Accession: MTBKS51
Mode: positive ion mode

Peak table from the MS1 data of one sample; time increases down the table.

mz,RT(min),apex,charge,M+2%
527.552,15.80,4.3e1,-,-
677.673,15.80,4.0e1,-,-
217.109,15.80,4.0e1,-,-
478.431,15.81,7.6e1,-,-
497.483,15.81,7.4e1,-,-
589.548,15.81,6.8e1,-,-
425.384,15.81,5.8e1,-,-
476.427,15.81,5.7e1,-,-
569.478,15.81,5.7e1,-,-
483.474,15.81,5.5e1,-,-
502.436,15.81,5.5e1,-,-
716.566,15.81,4.5e1,-,-
486.512,15.81,3.0e1,-,-
691.687,15.81,3.0e1,-,-
535.505,15.82,1.0e2,-,-
558.502,15.82,9.8e1,-,-
702.551,15.82,9.8e1,-,-
636.647,15.82,8.8e1,-,-
435.369,15.82,6.3e1,-,-
555.468,15.82,5.6e1,-,-
371.282,15.82,5.1e1,-,-
630.477,15.82,4.2e1,-,-
707.511,15.82,3.8e1,-,-
352.303,15.82,3.8e1,-,-
102.094,15.82,3.0e1,-,-
596.624,15.83,8.7e1,-,-
553.557,15.83,7.9e1,-,-
619.465,15.83,5.5e1,-,-
686.203,15.83,3.8e1,-,-
542.450,15.84,1.1e2,-,-
506.475,15.84,1.1e2,-,-
512.418,15.84,1.1e2,-,-
632.615,15.84,9.8e1,-,-
493.453,15.84,9.6e1,-,-
521.485,15.84,9.5e1,-,-
591.557,15.84,8.3e1,-,-
530.463,15.84,7.6e1,-,-
463.396,15.84,7.0e1,-,-
471.371,15.84,5.8e1,-,-
638.665,15.84,5.4e1,-,-
415.310,15.84,5.0e1,-,-
291.260,15.84,4.7e1,-,-
665.513,15.84,4.5e1,-,-
217.112,15.84,3.9e1,-,-
540.552,15.85,1.1e2,-,-
393.226,15.85,7.3e1,-,-
422.369,15.85,6.9e1,-,-
554.461,15.85,6.7e1,-,-
461.388,15.85,6.7e1,-,-
469.375,15.85,5.9e1,-,-
568.468,15.85,5.5e1,-,-
499.504,15.85,4.2e1,-,-
480.451,15.86,1.1e2,-,-
628.553,15.86,1.0e2,-,-
642.573,15.86,8.2e1,-,-
610.634,15.86,7.6e1,-,-
746.573,15.86,7.5e1,-,-
659.535,15.86,6.9e1,-,-
790.599,15.86,5.3e1,-,-
682.620,15.86,4.2e1,-,-
526.539,15.86,1.1e2,-,-
535.498,15.86,1.0e2,-,-
410.933,15.86,1.0e2,-,-
507.468,15.86,9.3e1,-,-
593.581,15.86,8.3e1,-,-
544.487,15.86,8.3e1,-,-
450.403,15.86,7.9e1,-,-
391.298,15.86,7.1e1,-,-
393.221,15.86,6.0e1,-,-
407.929,15.86,5.3e1,-,-
658.638,15.86,5.3e1,-,-
555.579,15.86,4.8e1,-,-
352.200,15.86,4.6e1,-,-
760.587,15.86,4.2e1,-,-
618.598,15.87,1.0e2,-,-
445.337,15.87,1.0e2,-,-
547.504,15.87,9.5e1,-,-
411.363,15.87,7.1e1,-,-
433.353,15.87,6.9e1,-,-
599.509,15.87,6.9e1,-,-
660.522,15.87,5.3e1,-,-
429.328,15.87,5.1e1,-,-
407.344,15.87,5.0e1,-,-
674.491,15.87,4.6e1,-,-
927.251,15.87,3.2e1,-,-
245.888,15.87,3.2e1,-,-
485.390,15.88,1.1e2,-,-
584.504,15.88,1.1e2,-,-
537.518,15.88,1.1e2,-,-
573.487,15.88,1.0e2,-,-
509.478,15.88,9.8e1,-,-
470.473,15.88,6.7e1,-,-
349.291,15.88,5.1e1,-,-
474.396,15.88,4.2e1,-,-
472.372,15.88,3.3e1,-,-
610.189,15.88,3.1e1,-,-
480.444,15.89,1.1e2,-,-
622.626,15.89,9.8e1,-,-
467.421,15.89,9.7e1,-,-
519.473,15.89,7.5e1,-,-
